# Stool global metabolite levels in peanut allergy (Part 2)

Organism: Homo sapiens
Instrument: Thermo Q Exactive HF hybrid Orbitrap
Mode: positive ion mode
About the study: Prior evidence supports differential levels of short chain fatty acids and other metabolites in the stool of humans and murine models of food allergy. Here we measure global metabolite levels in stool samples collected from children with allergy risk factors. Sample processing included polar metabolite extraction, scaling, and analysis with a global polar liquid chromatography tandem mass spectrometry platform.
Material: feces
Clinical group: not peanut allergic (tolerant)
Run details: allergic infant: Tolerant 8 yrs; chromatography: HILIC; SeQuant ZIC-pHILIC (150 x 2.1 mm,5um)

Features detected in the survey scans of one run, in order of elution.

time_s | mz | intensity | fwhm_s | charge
417 | 177.112 | 1.7e5 | 16 | -
417 | 286.148 | 1.4e5 | 22 | -
417 | 121.783 | 1.3e5 | 17 | -
419 | 331.166 | 8.5e5 | 17 | 1
419 | 232.119 | 8.2e5 | 49 | -
419 | 204.087 | 7.0e5 | 19 | -
419 | 120.057 | 5.6e5 | 17 | -
419 | 144.070 | 5.6e5 | 14 | -
419 | 202.108 | 5.5e5 | 18 | -
419 | 166.108 | 5.3e5 | 14 | -
419 | 337.160 | 5.3e5 | 20 | -
419 | 166.163 | 5.2e5 | 16 | -
419 | 166.064 | 5.2e5 | 11 | -
419 | 216.135 | 5.1e5 | 6 | -
419 | 178.086 | 4.1e5 | 22 | -
419 | 377.135 | 3.5e5 | 6 | -
419 | 96.069 | 3.1e5 | 8 | -
419 | 343.150 | 3.0e5 | 20 | -
419 | 320.196 | 3.0e5 | 10 | -
419 | 138.055 | 2.7e5 | 16 | -
419 | 327.154 | 2.6e5 | 25 | -
419 | 107.871 | 2.0e5 | 20 | -
419 | 77.938 | 1.4e5 | 25 | -
419 | 96.218 | 1.3e5 | 10 | -
421 | 639.339 | 7.0e5 | 24 | -
421 | 165.579 | 6.9e5 | 16 | -
421 | 216.086 | 6.7e5 | 17 | -
421 | 129.105 | 6.5e5 | 11 | -
421 | 175.110 | 6.1e5 | 14 | -
421 | 166.596 | 5.8e5 | 18 | -
421 | 208.119 | 5.5e5 | 14 | -
421 | 410.216 | 4.4e5 | 24 | 1
421 | 272.128 | 4.2e5 | 11 | -
421 | 140.669 | 3.9e5 | 11 | -
421 | 383.181 | 3.4e5 | 6 | -
421 | 141.465 | 3.2e5 | 11 | -
421 | 141.005 | 2.9e5 | 12 | -
421 | 381.165 | 1.8e5 | 26 | -
421 | 159.113 | 1.4e5 | 16 | -
421 | 346.196 | 1.3e5 | 24 | -
421 | 185.129 | 1.3e5 | 11 | -
422 | 131.050 | 8.6e5 | 21 | -
422 | 205.118 | 7.9e5 | 16 | -
422 | 190.086 | 6.5e5 | 14 | -
422 | 256.080 | 6.0e5 | 25 | -
422 | 218.122 | 5.7e5 | 26 | -
422 | 167.129 | 4.2e5 | 12 | -
422 | 251.132 | 4.0e5 | 11 | -
422 | 410.219 | 3.9e5 | 18 | 1
422 | 235.108 | 2.7e5 | 8 | -
422 | 338.171 | 1.6e5 | 35 | -
422 | 159.058 | 1.4e5 | 19 | -
424 | 83.061 | 5.3e5 | 10 | -
424 | 166.009 | 5.2e5 | 16 | -
424 | 420.174 | 4.7e5 | 17 | -
424 | 166.594 | 4.6e5 | 20 | -
424 | 203.103 | 4.3e5 | 12 | -
424 | 165.581 | 3.7e5 | 17 | -
424 | 237.124 | 3.6e5 | 25 | -
424 | 138.049 | 3.5e5 | 22 | -
424 | 286.139 | 3.5e5 | 52 | -
424 | 237.123 | 3.0e5 | 8 | -
424 | 202.144 | 2.9e5 | 24 | -
424 | 126.067 | 2.8e5 | 11 | -
424 | 289.140 | 2.7e5 | 24 | -
424 | 309.145 | 2.6e5 | 26 | 1
424 | 140.670 | 1.7e5 | 11 | -
424 | 331.127 | 1.5e5 | 17 | -
424 | 86.360 | 1.3e5 | 20 | -
425 | 223.143 | 8.1e5 | 28 | -
425 | 107.050 | 7.3e5 | 10 | -
425 | 256.083 | 7.3e5 | 18 | -
425 | 192.123 | 6.9e5 | 41 | -
425 | 243.134 | 5.8e5 | 21 | -
425 | 159.028 | 5.4e5 | 10 | -
425 | 229.119 | 5.0e5 | 33 | -
425 | 294.156 | 4.6e5 | 19 | -
425 | 91.055 | 4.4e5 | 12 | -
425 | 120.104 | 4.3e5 | 15 | -
425 | 166.051 | 3.9e5 | 9 | -
425 | 166.110 | 3.8e5 | 18 | -
425 | 421.160 | 3.5e5 | 12 | -
425 | 262.128 | 3.2e5 | 21 | -
425 | 640.343 | 3.2e5 | 9 | -
425 | 254.113 | 3.0e5 | 6 | -
425 | 327.155 | 2.8e5 | 12 | -
425 | 269.112 | 2.6e5 | 8 | -
425 | 341.171 | 2.5e5 | 12 | -
427 | 339.156 | 8.6e5 | 18 | 1
427 | 255.098 | 8.0e5 | 23 | -
427 | 287.122 | 6.5e5 | 38 | -
427 | 227.103 | 5.0e5 | 16 | -
427 | 420.179 | 4.8e5 | 17 | -
427 | 323.161 | 4.8e5 | 19 | -
427 | 114.067 | 4.2e5 | 15 | -
427 | 91.055 | 4.0e5 | 18 | -
427 | 337.163 | 3.5e5 | 13 | -
427 | 210.123 | 3.3e5 | 6 | -
427 | 198.113 | 3.3e5 | 14 | -
427 | 246.189 | 3.2e5 | 11 | -
427 | 77.039 | 2.8e5 | 20 | -
427 | 165.619 | 2.6e5 | 8 | -
427 | 260.112 | 2.6e5 | 30 | -
427 | 292.137 | 2.4e5 | 20 | -
427 | 256.138 | 2.3e5 | 10 | -
427 | 96.220 | 1.9e5 | 14 | -
428 | 166.126 | 8.2e5 | 13 | -
428 | 141.097 | 3.9e5 | 13 | -
428 | 251.138 | 3.5e5 | 12 | -
428 | 116.071 | 2.4e5 | 38 | -
428 | 166.556 | 2.3e5 | 20 | -
428 | 387.269 | 2.1e5 | 20 | -
428 | 201.087 | 2.1e5 | 11 | -
428 | 233.113 | 2.0e5 | 23 | -
430 | 216.087 | 6.3e5 | 14 | -
430 | 243.135 | 4.7e5 | 8 | -
430 | 230.103 | 4.0e5 | 21 | -
430 | 165.066 | 3.0e5 | 10 | -
430 | 153.066 | 2.8e5 | 17 | -
430 | 155.082 | 2.8e5 | 10 | -
430 | 332.118 | 2.5e5 | 16 | -
430 | 267.120 | 1.9e5 | 21 | -
430 | 338.206 | 1.8e5 | 25 | -
430 | 276.143 | 1.7e5 | 39 | -
430 | 243.097 | 1.6e5 | 13 | -
430 | 323.198 | 1.5e5 | 9 | -
430 | 340.150 | 1.4e5 | 17 | -
431 | 99.045 | 7.7e5 | 10 | -
431 | 171.113 | 7.2e5 | 25 | -
431 | 236.183 | 3.6e5 | 16 | -
431 | 332.114 | 3.1e5 | 14 | -
431 | 179.082 | 3.0e5 | 10 | -
431 | 196.108 | 2.3e5 | 27 | -
431 | 148.061 | 2.3e5 | 14 | -
431 | 200.128 | 2.3e5 | 19 | -
431 | 267.135 | 2.3e5 | 6 | -
431 | 159.113 | 2.2e5 | 22 | -
431 | 337.138 | 2.1e5 | 17 | -
431 | 206.139 | 2.1e5 | 7 | -
431 | 260.114 | 1.9e5 | 10 | -
431 | 391.185 | 1.9e5 | 14 | -
431 | 393.137 | 1.8e5 | 13 | -
431 | 74.097 | 1.7e5 | 6 | -
431 | 287.162 | 1.7e5 | 14 | -
431 | 177.066 | 1.6e5 | 16 | -
431 | 222.079 | 1.6e5 | 7 | -
431 | 246.133 | 1.5e5 | 22 | -
431 | 173.598 | 1.5e5 | 14 | -
431 | 226.118 | 1.4e5 | 16 | -
432 | 156.066 | 8.8e5 | 20 | -
432 | 205.119 | 8.6e5 | 13 | -
432 | 169.084 | 8.1e5 | 17 | 2
432 | 287.125 | 4.6e5 | 42 | -
432 | 212.104 | 4.4e5 | 7 | -
432 | 195.077 | 4.2e5 | 11 | -
432 | 114.092 | 4.1e5 | 32 | -
432 | 114.055 | 4.0e5 | 35 | -
432 | 255.133 | 3.5e5 | 28 | -
432 | 204.087 | 3.4e5 | 22 | -
432 | 235.109 | 3.2e5 | 14 | -
432 | 210.113 | 2.9e5 | 19 | -
432 | 202.119 | 2.8e5 | 14 | -
432 | 192.066 | 2.5e5 | 13 | -
432 | 120.058 | 2.2e5 | 7 | -
432 | 126.055 | 2.1e5 | 11 | -
432 | 266.149 | 2.1e5 | 16 | -
432 | 254.122 | 1.9e5 | 16 | -
432 | 202.071 | 1.8e5 | 18 | -
432 | 225.123 | 1.7e5 | 20 | -
432 | 230.114 | 1.7e5 | 19 | -
432 | 191.102 | 1.6e5 | 14 | -
432 | 247.129 | 1.6e5 | 5 | -
432 | 196.061 | 1.6e5 | 23 | -
432 | 277.079 | 1.6e5 | 21 | -
432 | 283.130 | 1.5e5 | 11 | -
432 | 387.274 | 1.4e5 | 14 | -
432 | 272.123 | 1.4e5 | 11 | -
432 | 174.035 | 1.4e5 | 8 | -
432 | 329.170 | 1.3e5 | 28 | -
432 | 202.144 | 1.3e5 | 13 | -
432 | 154.050 | 1.3e5 | 9 | -
434 | 237.086 | 8.5e5 | 30 | -
434 | 164.092 | 7.6e5 | 38 | -
434 | 262.164 | 7.0e5 | 14 | 1
434 | 159.028 | 3.9e5 | 7 | -
434 | 190.097 | 3.7e5 | 16 | -
434 | 253.129 | 2.8e5 | 21 | -
434 | 210.124 | 2.4e5 | 11 | -
434 | 262.130 | 2.4e5 | 14 | -
434 | 258.098 | 2.1e5 | 19 | -
434 | 196.059 | 1.7e5 | 17 | -
434 | 360.211 | 1.7e5 | 22 | -
434 | 279.135 | 1.6e5 | 17 | -
434 | 198.113 | 1.6e5 | 19 | -
434 | 238.143 | 1.5e5 | 22 | -
434 | 290.122 | 1.5e5 | 24 | -
434 | 296.133 | 1.4e5 | 14 | -
434 | 247.148 | 1.4e5 | 20 | -
435 | 323.158 | 3.5e5 | 30 | 1
435 | 195.113 | 1.8e5 | 14 | -
